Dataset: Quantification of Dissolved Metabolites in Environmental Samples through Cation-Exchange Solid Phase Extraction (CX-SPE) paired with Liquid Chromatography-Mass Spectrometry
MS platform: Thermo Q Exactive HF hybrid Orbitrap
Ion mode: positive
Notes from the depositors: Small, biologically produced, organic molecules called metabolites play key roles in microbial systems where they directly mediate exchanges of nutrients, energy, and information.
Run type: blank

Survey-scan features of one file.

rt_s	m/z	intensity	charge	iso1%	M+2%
551	104.071	1.4e6	-	-	-
551	87.056	2.2e5	-	-	-
551	503.124	1.2e5	1	34	-
552	60.045	8.2e5	-	-	-
553	213.094	1.3e5	-	-	-
556	446.168	1.7e5	-	-	-
557	130.159	5.4e5	1	11	-
557	62.982	1.5e5	-	-	-
558	250.051	6.0e5	1	8	-
558	441.271	1.1e5	-	-	-
561	234.077	4.8e6	-	-	-
561	445.165	1.1e6	-	-	-
561	429.016	1.9e5	-	-	-
561	411.989	1.7e5	-	-	-
561	178.123	1.2e5	-	-	-
562	194.118	4.5e6	1	11	1
562	128.954	2.2e5	-	-	-
564	87.092	6.0e6	-	-	-
564	73.077	4.6e6	-	-	-
564	112.087	3.4e6	1	5	-
564	101.071	3.1e6	-	-	-
564	111.092	3.1e6	-	-	-
564	97.077	2.9e6	-	-	-
564	98.072	2.4e6	1	4	-
564	85.077	1.2e6	-	-	-
564	113.108	9.2e5	-	-	-
564	126.103	9.2e5	-	-	-
564	110.072	9.1e5	-	-	-
564	114.103	8.8e5	-	-	-
564	140.082	7.0e5	-	-	-
564	137.082	6.3e5	-	-	-
564	154.098	5.9e5	-	-	-
564	129.102	5.9e5	-	-	-
564	99.092	5.8e5	-	-	-
564	115.087	5.6e5	-	-	-
564	109.076	5.4e5	-	-	-
564	103.087	5.3e5	-	-	-
564	136.087	5.1e5	-	-	-
564	102.067	5.1e5	-	-	-
564	122.072	4.7e5	-	-	-
564	151.098	4.7e5	-	-	-
564	127.087	4.5e5	-	-	-
564	150.103	4.3e5	-	-	-
564	113.071	4.2e5	-	-	-
564	138.103	3.6e5	-	-	-
564	163.098	3.5e5	-	-	-
564	100.087	3.5e5	-	-	-
564	165.114	3.4e5	-	-	-
564	168.113	3.3e5	-	-	-
564	99.056	3.3e5	-	-	-
564	139.098	3.3e5	-	-	-
564	75.056	3.2e5	-	-	-
564	126.066	3.2e5	-	-	-
564	125.071	3.1e5	-	-	-
564	142.098	3.0e5	-	-	-
564	89.072	2.9e5	-	-	-
564	117.066	2.6e5	-	-	-
564	166.098	2.5e5	-	-	-
564	149.082	2.5e5	-	-	-
564	99.067	2.4e5	-	-	-
564	128.082	2.4e5	-	-	-
564	167.093	2.4e5	-	-	-
564	131.082	2.3e5	-	-	-
564	145.097	2.3e5	-	-	-
564	178.109	2.3e5	-	-	-
564	190.109	2.2e5	-	-	-
564	114.067	2.2e5	-	-	-
564	84.056	2.2e5	-	-	-
564	148.087	2.2e5	-	-	-
564	164.093	2.1e5	-	-	-
564	175.098	2.0e5	-	-	-
564	156.077	2.0e5	-	-	-
564	140.118	2.0e5	-	-	-
564	100.051	1.8e5	-	-	-
564	177.113	1.8e5	-	-	-
564	152.082	1.7e5	-	-	-
564	139.087	1.6e5	-	-	-
564	138.066	1.6e5	-	-	-
564	207.124	1.5e5	-	-	-
564	381.110	1.5e5	-	-	-
564	71.061	1.3e5	-	-	-
564	205.109	1.3e5	-	-	-
564	189.114	1.3e5	-	-	-
564	108.056	1.3e5	-	-	-
564	154.134	1.2e5	-	-	-
564	123.092	1.2e5	-	-	-
564	232.120	1.2e5	-	-	-
564	143.118	1.2e5	-	-	-
564	134.071	1.1e5	-	-	-
564	96.056	1.1e5	-	-	-
564	176.093	1.0e5	-	-	-
564	153.077	1.0e5	-	-	-
564	157.097	9.9e4	-	-	-
565	118.087	4.1e5	-	-	-
565	81.045	1.8e5	-	-	-
565	213.094	1.1e5	-	-	-
573	60.045	7.7e5	-	-	-
573	85.077	3.2e5	-	-	-
578	128.954	2.5e5	-	-	-
578	62.982	1.6e5	-	-	-
585	143.082	9.8e4	-	-	-
588	60.045	8.4e5	-	-	-
589	130.047	9.8e5	1	3	4
592	102.092	1.5e5	-	-	-
592	70.066	1.3e5	-	-	-
592	112.062	9.9e4	-	-	-
593	100.076	2.2e5	-	-	-
593	213.094	1.1e5	-	-	-
595	128.954	2.7e5	-	-	-
601	93.022	2.1e5	-	-	-
601	405.200	1.3e5	-	-	-
602	130.123	1.6e5	-	-	-
615	60.045	8.5e5	-	-	-
617	60.058	4.1e5	-	-	-
618	91.030	2.2e5	-	-	-
621	214.099	1.7e5	-	-	-
627	87.092	9.0e5	1	5	-
627	98.072	4.5e5	-	-	-
627	111.092	4.3e5	-	-	-
627	140.082	1.5e5	-	-	-
627	114.103	1.3e5	-	-	-
627	102.067	1.1e5	-	-	-
627	130.098	1.1e5	-	-	-
632	62.061	3.2e5	-	-	-
642	75.056	2.2e5	-	-	-
646	144.982	4.7e5	-	-	-
646	146.980	2.1e5	-	-	-
646	212.033	1.1e5	-	-	-
654	60.045	8.8e5	-	-	-
678	60.058	3.6e5	-	-	-
683	87.092	2.0e6	1	4	-
683	73.077	1.7e6	1	3	-
683	101.071	1.0e6	1	4	-
683	98.072	7.7e5	1	4	-
683	97.077	7.4e5	1	5	4
683	111.092	6.3e5	-	-	-
683	85.077	4.1e5	-	-	-
683	126.103	3.1e5	-	-	-
683	75.056	2.8e5	-	-	-
683	102.067	2.6e5	-	-	-
683	113.108	2.3e5	-	-	-
683	130.098	2.3e5	-	-	-
683	114.103	2.2e5	-	-	-
683	103.087	2.1e5	-	-	-
683	140.082	2.1e5	-	-	-
683	115.087	2.1e5	-	-	-
683	129.102	1.8e5	-	-	-
683	117.066	1.7e5	-	-	-
683	99.092	1.6e5	-	-	-
683	127.087	1.5e5	-	-	-
683	126.066	1.4e5	-	-	-
683	89.071	1.4e5	-	-	-
683	116.082	1.4e5	-	-	-
683	100.087	1.4e5	-	-	-
683	154.098	1.3e5	-	-	-
683	131.082	1.2e5	-	-	-
683	142.098	1.1e5	-	-	-
683	117.103	1.1e5	-	-	-
683	155.093	1.1e5	-	-	-
683	169.109	1.1e5	-	-	-
683	137.082	1.1e5	-	-	-
683	130.134	1.0e5	-	-	-
683	128.082	1.0e5	-	-	-
683	151.098	1.0e5	-	-	-
683	136.087	1.0e5	-	-	-
683	145.097	9.9e4	-	-	-
686	72.081	2.1e5	-	-	-
692	353.056	3.3e5	1	11	-
699	60.058	4.0e5	-	-	-
712	87.092	3.1e5	-	-	-
732	209.043	1.0e5	-	-	-
759	60.058	4.5e5	-	-	-
760	377.146	1.3e6	-	-	-
760	372.190	1.1e6	-	-	-
760	376.143	1.7e5	-	-	-
761	399.128	1.5e5	-	-	-
761	371.187	1.3e5	-	-	-
762	189.005	1.8e5	-	-	-
765	173.031	1.2e5	-	-	-
770	179.035	1.5e5	-	-	-
784	168.946	1.3e5	-	-	-
803	62.982	2.8e5	-	-	-
815	128.954	1.7e6	1	1	-
816	144.928	1.6e5	-	-	-
820	234.918	1.6e5	-	-	-
840	374.904	9.8e4	1	21	-
854	112.062	1.0e5	-	-	-
883	178.123	1.0e5	-	-	-
884	164.921	5.3e5	-	-	-
884	142.939	4.0e5	-	-	-
884	284.870	1.2e5	-	-	-
885	270.148	1.1e6	1	9	8
886	262.888	2.7e5	-	-	-
889	60.058	4.9e5	-	-	-
897	204.913	1.2e5	-	-	-
931	60.058	4.9e5	-	-	-
936	60.058	4.7e5	-	-	-
992	221.017	1.9e5	-	-	-
1000	60.058	5.3e5	-	-	-
1016	60.058	5.2e5	-	-	-
